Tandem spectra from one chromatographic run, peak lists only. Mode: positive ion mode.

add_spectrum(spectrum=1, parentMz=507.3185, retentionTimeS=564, mz=[173.081, 184.104, 240.260, 254.285, 258.282, 282.317, 310.999, 324.358, 393.845, 437.237, 441.275, 463.352, 475.295, 492.544], intensity=[44, 41, 40, 100, 55, 82, 42, 42, 51, 44, 50, 58, 46, 57])

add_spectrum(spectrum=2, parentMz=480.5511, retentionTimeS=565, mz=[165.100, 217.106, 243.148, 243.943, 284.817, 321.127, 411.223, 423.323, 426.983, 443.357, 460.295, 478.286, 478.330, 480.552], intensity=[5, 4, 5, 4, 5, 4, 5, 4, 4, 5, 5, 4, 4, 100])

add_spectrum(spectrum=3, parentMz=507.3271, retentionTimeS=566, mz=[154.053, 240.277, 254.284, 254.322, 255.291, 258.281, 282.318, 317.116, 435.335, 463.259, 486.825, 492.545, 493.532, 507.329], intensity=[30, 31, 47, 36, 28, 52, 74, 25, 29, 35, 27, 26, 30, 100])

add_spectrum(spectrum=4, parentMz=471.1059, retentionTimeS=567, mz=[116.054, 128.138, 135.005, 172.115, 174.122, 193.049, 200.958, 268.025, 288.031, 384.166, 409.099, 469.287, 469.384, 471.105], intensity=[23, 7, 8, 25, 7, 7, 9, 7, 7, 7, 7, 15, 9, 100])

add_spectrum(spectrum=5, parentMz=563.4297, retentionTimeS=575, mz=[109.096, 111.080, 121.066, 158.968, 226.950, 229.190, 284.276, 311.218, 312.216, 424.888, 496.201, 519.250, 561.394, 563.427], intensity=[4, 4, 4, 6, 8, 4, 4, 12, 4, 5, 4, 4, 10, 100])

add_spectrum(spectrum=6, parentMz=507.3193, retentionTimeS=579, mz=[152.122, 241.190, 254.284, 258.279, 268.302, 282.313, 286.306, 305.973, 437.243, 463.246, 465.375, 492.545, 504.369, 507.320], intensity=[17, 18, 100, 40, 17, 55, 19, 17, 15, 17, 18, 42, 19, 46])

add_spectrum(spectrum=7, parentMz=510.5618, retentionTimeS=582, mz=[254.286, 255.292, 258.278, 282.315, 283.315, 286.307, 492.551, 493.551, 507.332, 507.571, 507.807, 508.322, 508.583, 510.563], intensity=[4, 2, 4, 5, 2, 2, 6, 3, 4, 2, 3, 3, 18, 100])

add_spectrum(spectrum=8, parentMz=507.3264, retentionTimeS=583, mz=[202.091, 227.197, 254.286, 255.288, 258.279, 268.292, 282.314, 382.049, 417.240, 437.246, 469.316, 492.555, 493.545, 507.331], intensity=[24, 24, 100, 32, 35, 26, 53, 34, 30, 28, 26, 80, 33, 73])

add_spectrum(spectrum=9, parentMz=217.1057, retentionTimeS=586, mz=[189.006, 205.149, 215.094, 215.123, 215.253, 217.105], intensity=[6, 6, 8, 11, 5, 100])

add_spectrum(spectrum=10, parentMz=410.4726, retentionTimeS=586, mz=[140.959, 169.083, 231.084, 259.089, 350.188, 350.825, 368.855, 371.160, 373.025, 391.350, 410.471], intensity=[10, 8, 7, 12, 8, 8, 7, 8, 7, 7, 100])

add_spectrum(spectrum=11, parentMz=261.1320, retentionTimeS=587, mz=[148.084, 153.959, 154.968, 180.953, 221.118, 243.080, 256.864, 258.284, 259.083, 259.116, 259.144, 259.214, 259.286, 261.132], intensity=[4, 3, 3, 3, 4, 4, 5, 3, 9, 4, 3, 3, 11, 100])

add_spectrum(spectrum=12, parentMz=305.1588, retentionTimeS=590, mz=[107.089, 151.068, 157.111, 157.973, 186.016, 209.093, 210.864, 217.121, 243.120, 249.140, 287.291, 303.111, 303.170, 305.157], intensity=[4, 4, 4, 3, 3, 4, 3, 3, 3, 3, 3, 10, 4, 100])

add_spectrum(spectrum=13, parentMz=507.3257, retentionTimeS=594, mz=[166.094, 171.061, 184.102, 188.995, 254.290, 268.296, 282.316, 286.312, 304.086, 411.833, 492.546, 505.332, 505.413, 507.328], intensity=[28, 21, 25, 20, 41, 29, 63, 27, 21, 21, 30, 31, 20, 100])

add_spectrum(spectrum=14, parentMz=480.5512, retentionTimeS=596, mz=[130.013, 149.132, 177.161, 191.185, 254.286, 256.303, 324.212, 406.403, 411.212, 414.293, 477.292, 478.249, 478.317, 480.551], intensity=[3, 3, 3, 3, 2, 2, 3, 3, 3, 3, 3, 3, 3, 100])

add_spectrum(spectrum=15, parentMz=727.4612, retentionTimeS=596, mz=[179.039, 226.955, 377.150, 420.885, 429.314, 472.917, 505.299, 520.426, 606.860, 643.456, 644.269, 646.828, 714.289, 727.462], intensity=[8, 18, 10, 9, 9, 9, 8, 10, 10, 9, 8, 9, 10, 100])

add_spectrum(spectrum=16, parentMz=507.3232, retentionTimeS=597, mz=[129.990, 141.016, 157.178, 254.281, 254.305, 282.319, 286.312, 316.801, 338.372, 492.545, 493.550, 496.831, 499.354, 507.326], intensity=[23, 22, 22, 54, 44, 89, 41, 22, 32, 46, 32, 23, 23, 100])

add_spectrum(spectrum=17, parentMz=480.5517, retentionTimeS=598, mz=[188.101, 242.276, 251.148, 255.173, 260.895, 276.183, 327.758, 387.207, 392.217, 438.729, 448.264, 478.355, 478.503, 480.551], intensity=[5, 4, 4, 4, 4, 4, 4, 6, 4, 5, 5, 5, 4, 100])

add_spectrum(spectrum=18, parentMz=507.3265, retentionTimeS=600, mz=[254.285, 258.278, 271.157, 282.312, 288.926, 304.969, 310.362, 361.198, 461.364, 473.311, 474.339, 492.545, 504.420, 507.326], intensity=[30, 19, 20, 44, 19, 20, 17, 20, 19, 29, 31, 69, 20, 100])

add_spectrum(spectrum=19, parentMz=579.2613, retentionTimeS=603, mz=[226.948, 421.242, 452.223, 453.216, 475.248, 488.222, 492.214, 503.244, 504.247, 507.275, 535.267, 536.271, 551.266, 579.260], intensity=[3, 4, 3, 3, 3, 4, 3, 17, 6, 4, 12, 5, 3, 100])

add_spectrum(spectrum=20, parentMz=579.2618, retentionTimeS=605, mz=[420.233, 421.234, 452.224, 492.217, 503.245, 504.247, 505.259, 506.261, 507.272, 508.276, 535.269, 536.282, 537.279, 579.260], intensity=[6, 9, 10, 6, 46, 12, 9, 7, 11, 5, 11, 8, 5, 100])

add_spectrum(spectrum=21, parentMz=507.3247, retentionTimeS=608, mz=[235.201, 254.285, 255.288, 256.307, 258.280, 282.312, 283.322, 286.310, 313.008, 437.176, 438.236, 492.552, 504.848, 507.323], intensity=[29, 58, 22, 21, 25, 81, 20, 50, 20, 21, 27, 55, 24, 100])

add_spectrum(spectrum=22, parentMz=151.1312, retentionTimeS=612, mz=[62.028, 103.870, 104.052, 106.066, 107.071, 117.070, 120.081, 121.099, 132.945, 134.096, 135.104, 136.106, 149.115, 151.129], intensity=[9, 7, 8, 8, 8, 8, 19, 13, 8, 39, 100, 12, 8, 70])

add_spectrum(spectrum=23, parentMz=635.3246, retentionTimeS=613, mz=[158.964, 226.951, 362.927, 459.221, 460.219, 461.232, 473.222, 533.253, 561.286, 562.287, 563.297, 564.309, 569.317, 635.322], intensity=[6, 9, 15, 5, 4, 7, 4, 8, 53, 17, 17, 6, 6, 100])

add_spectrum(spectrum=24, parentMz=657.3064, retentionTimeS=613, mz=[132.982, 174.956, 175.140, 226.948, 226.978, 389.855, 524.823, 525.281, 539.250, 541.261, 621.394, 624.379, 655.509, 657.302], intensity=[8, 8, 10, 24, 8, 8, 10, 8, 9, 9, 9, 8, 12, 100])

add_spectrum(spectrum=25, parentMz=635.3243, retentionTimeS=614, mz=[158.966, 226.952, 362.928, 430.914, 460.225, 461.229, 534.274, 535.266, 561.286, 562.286, 563.298, 564.302, 607.294, 635.323], intensity=[3, 5, 9, 4, 3, 5, 2, 2, 23, 10, 11, 4, 3, 100])

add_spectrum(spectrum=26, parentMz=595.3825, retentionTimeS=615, mz=[188.164, 207.135, 221.141, 279.231, 320.894, 348.213, 388.852, 456.847, 525.288, 547.259, 579.378, 588.255, 593.324, 595.378], intensity=[14, 9, 9, 11, 10, 9, 17, 10, 12, 11, 10, 10, 9, 100])

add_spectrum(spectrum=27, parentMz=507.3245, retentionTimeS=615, mz=[232.896, 254.284, 270.295, 270.320, 282.313, 284.301, 286.313, 427.284, 437.230, 445.790, 447.144, 488.345, 492.549, 507.326], intensity=[15, 67, 14, 23, 34, 17, 25, 16, 41, 17, 15, 14, 24, 100])

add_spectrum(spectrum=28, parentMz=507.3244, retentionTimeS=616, mz=[188.101, 226.951, 240.270, 254.283, 256.297, 258.269, 282.315, 306.890, 312.131, 358.253, 492.553, 505.246, 505.405, 507.323], intensity=[19, 36, 17, 65, 16, 17, 43, 18, 18, 18, 29, 17, 24, 100])

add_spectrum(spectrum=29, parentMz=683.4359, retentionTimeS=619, mz=[226.951, 229.154, 295.188, 315.181, 416.898, 451.204, 612.817, 613.330, 614.353, 615.422, 679.499, 680.505, 681.472, 683.431], intensity=[7, 7, 8, 6, 7, 5, 7, 5, 9, 7, 6, 5, 11, 100])

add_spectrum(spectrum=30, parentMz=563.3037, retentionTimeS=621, mz=[226.949, 268.305, 362.924, 430.914, 433.200, 435.251, 447.214, 462.236, 507.272, 534.259, 535.273, 536.269, 561.395, 563.300], intensity=[9, 3, 9, 4, 4, 10, 5, 4, 6, 4, 9, 4, 5, 100])

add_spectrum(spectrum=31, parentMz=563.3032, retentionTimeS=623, mz=[226.951, 430.917, 435.249, 447.216, 448.256, 461.232, 507.269, 517.254, 534.264, 535.270, 535.301, 536.295, 561.395, 563.302], intensity=[6, 6, 5, 4, 4, 6, 4, 4, 3, 10, 12, 4, 3, 100])

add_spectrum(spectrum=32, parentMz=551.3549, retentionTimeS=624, mz=[131.161, 157.123, 170.093, 210.110, 226.952, 280.893, 337.295, 362.927, 481.266, 483.273, 492.543, 494.554, 526.823, 551.349], intensity=[8, 8, 9, 10, 10, 10, 9, 13, 13, 9, 25, 12, 10, 100])

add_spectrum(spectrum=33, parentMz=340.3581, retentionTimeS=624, mz=[116.109, 135.012, 163.063, 202.995, 212.140, 214.218, 226.037, 256.261, 272.130, 273.093, 296.975, 325.715, 329.306, 340.358], intensity=[3, 3, 3, 2, 3, 2, 2, 3, 3, 2, 2, 2, 2, 100])

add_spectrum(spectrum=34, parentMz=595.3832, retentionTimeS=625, mz=[127.044, 158.972, 174.030, 288.942, 331.172, 430.911, 457.838, 492.236, 503.247, 525.291, 527.309, 549.296, 593.278, 595.383], intensity=[13, 12, 10, 10, 13, 15, 11, 10, 15, 22, 15, 15, 68, 100])

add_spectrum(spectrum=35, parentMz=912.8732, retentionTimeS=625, mz=[226.954, 352.914, 428.876, 441.300, 466.945, 494.565, 495.568, 496.364, 496.572, 510.568, 577.281, 591.285, 869.573, 910.655], intensity=[7, 6, 4, 7, 4, 100, 49, 4, 19, 6, 4, 4, 4, 5])

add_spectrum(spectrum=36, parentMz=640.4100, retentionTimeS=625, mz=[107.085, 132.984, 151.070, 159.045, 213.072, 283.259, 362.939, 366.946, 430.915, 596.430, 637.384, 637.445, 637.486, 640.407], intensity=[21, 18, 18, 18, 18, 41, 16, 17, 17, 25, 18, 19, 17, 100])

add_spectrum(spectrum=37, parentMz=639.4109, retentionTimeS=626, mz=[158.965, 226.953, 283.265, 393.064, 461.243, 569.327, 570.325, 633.452, 635.453, 636.316, 636.574, 637.215, 637.355, 639.406], intensity=[15, 10, 24, 9, 9, 11, 11, 9, 9, 15, 8, 9, 18, 100])

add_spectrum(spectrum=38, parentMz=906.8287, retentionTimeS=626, mz=[186.894, 226.953, 265.967, 362.923, 425.503, 437.184, 488.868, 494.563, 498.901, 499.980, 634.872, 702.865, 770.843, 903.563], intensity=[11, 42, 12, 36, 11, 11, 10, 100, 11, 12, 20, 20, 20, 12])

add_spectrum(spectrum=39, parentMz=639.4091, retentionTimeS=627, mz=[161.029, 200.968, 226.950, 300.967, 331.226, 444.845, 570.310, 572.399, 604.850, 636.476, 637.290, 637.345, 637.474, 639.406], intensity=[14, 10, 34, 9, 10, 10, 10, 10, 11, 15, 12, 11, 13, 100])

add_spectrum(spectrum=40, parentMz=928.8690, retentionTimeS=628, mz=[235.136, 258.277, 270.193, 297.287, 388.843, 441.295, 494.566, 507.381, 508.574, 509.579, 510.559, 511.562, 583.394, 860.530], intensity=[11, 9, 10, 10, 13, 17, 33, 9, 33, 16, 100, 52, 11, 11])

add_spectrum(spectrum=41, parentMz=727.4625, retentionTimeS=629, mz=[183.102, 252.882, 265.179, 284.814, 311.255, 311.292, 320.867, 388.866, 467.200, 524.821, 565.082, 592.810, 725.433, 727.462], intensity=[10, 15, 10, 11, 23, 11, 15, 21, 12, 16, 11, 14, 11, 100])

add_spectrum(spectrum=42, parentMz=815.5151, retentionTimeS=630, mz=[187.041, 200.952, 226.950, 259.064, 362.923, 375.938, 393.303, 397.283, 430.915, 535.275, 536.284, 772.720, 813.558, 815.511], intensity=[11, 9, 13, 12, 17, 11, 11, 11, 10, 9, 10, 10, 22, 100])

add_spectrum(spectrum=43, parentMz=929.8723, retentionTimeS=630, mz=[226.952, 228.961, 362.924, 431.920, 441.297, 494.566, 508.578, 509.588, 510.561, 511.562, 512.568, 517.348, 886.578, 926.613], intensity=[12, 4, 4, 5, 13, 20, 12, 7, 100, 25, 6, 4, 5, 5])

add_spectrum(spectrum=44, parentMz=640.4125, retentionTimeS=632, mz=[226.951, 259.108, 265.967, 283.267, 296.903, 403.264, 507.138, 553.302, 569.330, 570.330, 606.904, 638.408, 638.473, 640.409], intensity=[27, 26, 28, 59, 31, 27, 29, 32, 32, 36, 26, 31, 26, 100])

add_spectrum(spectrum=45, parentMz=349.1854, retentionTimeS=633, mz=[76.071, 129.988, 142.122, 169.101, 192.133, 214.014, 216.918, 267.140, 347.132, 349.185], intensity=[4, 4, 3, 4, 4, 4, 4, 4, 8, 100])

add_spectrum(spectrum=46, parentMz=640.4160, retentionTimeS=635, mz=[131.075, 223.023, 226.951, 255.231, 309.192, 336.935, 362.925, 370.092, 435.194, 573.821, 596.436, 637.371, 637.472, 638.348], intensity=[67, 60, 81, 63, 56, 57, 69, 57, 57, 54, 88, 57, 100, 92])

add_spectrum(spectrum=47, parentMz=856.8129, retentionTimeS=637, mz=[189.021, 189.129, 226.950, 310.935, 315.145, 430.913, 438.501, 439.505, 441.298, 442.302, 443.308, 494.565, 495.586, 583.881], intensity=[4, 3, 13, 3, 4, 7, 28, 13, 100, 19, 5, 3, 4, 4])

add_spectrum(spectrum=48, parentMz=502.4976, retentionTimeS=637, mz=[184.888, 200.866, 226.951, 227.956, 228.957, 320.857, 362.931, 433.235, 437.242, 442.293, 456.837, 459.232, 500.514, 502.494], intensity=[13, 14, 38, 15, 15, 17, 13, 22, 12, 14, 16, 19, 13, 100])

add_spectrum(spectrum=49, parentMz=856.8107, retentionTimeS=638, mz=[109.040, 121.067, 226.950, 243.942, 315.154, 362.928, 430.919, 438.502, 439.506, 441.295, 442.301, 443.311, 494.561, 718.980], intensity=[4, 4, 7, 6, 7, 5, 5, 47, 13, 100, 32, 7, 6, 5])

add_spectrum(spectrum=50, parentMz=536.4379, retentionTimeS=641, mz=[105.071, 121.100, 122.095, 123.115, 143.087, 161.132, 195.121, 226.949, 249.164, 281.225, 444.373, 445.385, 494.522, 536.435], intensity=[19, 17, 21, 17, 15, 16, 15, 28, 15, 16, 100, 39, 20, 97])

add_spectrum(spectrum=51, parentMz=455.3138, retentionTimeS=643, mz=[109.102, 125.131, 156.981, 255.297, 389.235, 419.747, 435.469, 437.484, 452.256, 452.510, 453.203, 453.404, 453.790, 455.311], intensity=[10, 10, 12, 13, 14, 10, 10, 10, 13, 11, 18, 9, 11, 100])

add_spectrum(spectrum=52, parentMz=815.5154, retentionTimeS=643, mz=[209.041, 226.950, 248.205, 268.968, 270.969, 306.897, 362.929, 388.862, 391.032, 393.302, 472.913, 524.825, 625.365, 815.514], intensity=[9, 25, 8, 9, 9, 18, 9, 9, 10, 9, 11, 12, 8, 100])

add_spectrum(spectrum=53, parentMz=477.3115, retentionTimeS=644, mz=[133.085, 178.018, 218.922, 256.263, 284.288, 337.155, 342.963, 371.240, 456.103, 474.125, 474.358, 475.209, 475.281, 477.310], intensity=[27, 30, 29, 73, 26, 25, 27, 25, 27, 25, 50, 26, 29, 100])

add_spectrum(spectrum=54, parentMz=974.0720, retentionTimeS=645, mz=[226.950, 252.886, 265.955, 271.146, 294.940, 358.886, 362.929, 494.567, 495.572, 496.578, 634.879, 770.859, 838.845, 903.552], intensity=[45, 11, 11, 9, 10, 8, 15, 100, 37, 9, 9, 16, 11, 8])

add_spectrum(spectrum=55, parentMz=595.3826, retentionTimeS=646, mz=[184.891, 227.202, 242.155, 252.875, 312.303, 388.854, 388.960, 505.201, 525.290, 526.295, 554.519, 593.322, 593.474, 595.381], intensity=[8, 11, 8, 13, 9, 8, 10, 11, 24, 9, 8, 9, 11, 100])

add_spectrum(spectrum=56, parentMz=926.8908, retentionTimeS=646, mz=[226.949, 362.931, 437.988, 441.288, 442.293, 447.953, 494.568, 495.566, 496.568, 510.560, 511.561, 660.806, 787.764, 859.535], intensity=[33, 9, 7, 12, 10, 9, 100, 47, 13, 37, 20, 8, 8, 9])

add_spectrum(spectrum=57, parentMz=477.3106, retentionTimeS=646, mz=[130.117, 149.030, 165.018, 242.286, 256.265, 306.898, 429.289, 436.972, 446.287, 474.316, 474.346, 475.282, 475.433, 475.504], intensity=[65, 78, 62, 66, 100, 100, 73, 77, 66, 81, 65, 72, 69, 65])

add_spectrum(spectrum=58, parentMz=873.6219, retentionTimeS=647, mz=[226.951, 265.964, 363.925, 430.912, 438.505, 441.298, 442.301, 455.315, 456.320, 457.321, 494.565, 498.895, 634.875, 702.860], intensity=[45, 14, 9, 13, 33, 100, 19, 39, 17, 8, 11, 11, 14, 12])

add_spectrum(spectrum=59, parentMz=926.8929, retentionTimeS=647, mz=[226.954, 229.003, 430.915, 472.177, 494.568, 494.827, 495.568, 496.575, 510.562, 511.561, 512.571, 859.530, 860.545, 896.464], intensity=[8, 6, 6, 6, 100, 7, 54, 8, 30, 8, 6, 6, 6, 6])

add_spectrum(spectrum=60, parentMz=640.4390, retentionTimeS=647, mz=[172.989, 212.149, 221.112, 265.955, 305.232, 401.933, 502.226, 569.305, 604.336, 620.664, 629.946, 636.874, 638.400, 638.678], intensity=[41, 42, 44, 47, 55, 46, 42, 68, 49, 42, 43, 51, 44, 100])

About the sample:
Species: Cyanobacteria
Mass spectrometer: maXis
Preparation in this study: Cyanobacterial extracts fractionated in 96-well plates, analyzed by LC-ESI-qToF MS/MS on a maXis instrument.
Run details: method: LC-ESI-qToF MS/MS, maXis
Title: Cyanobacteria
MassIVE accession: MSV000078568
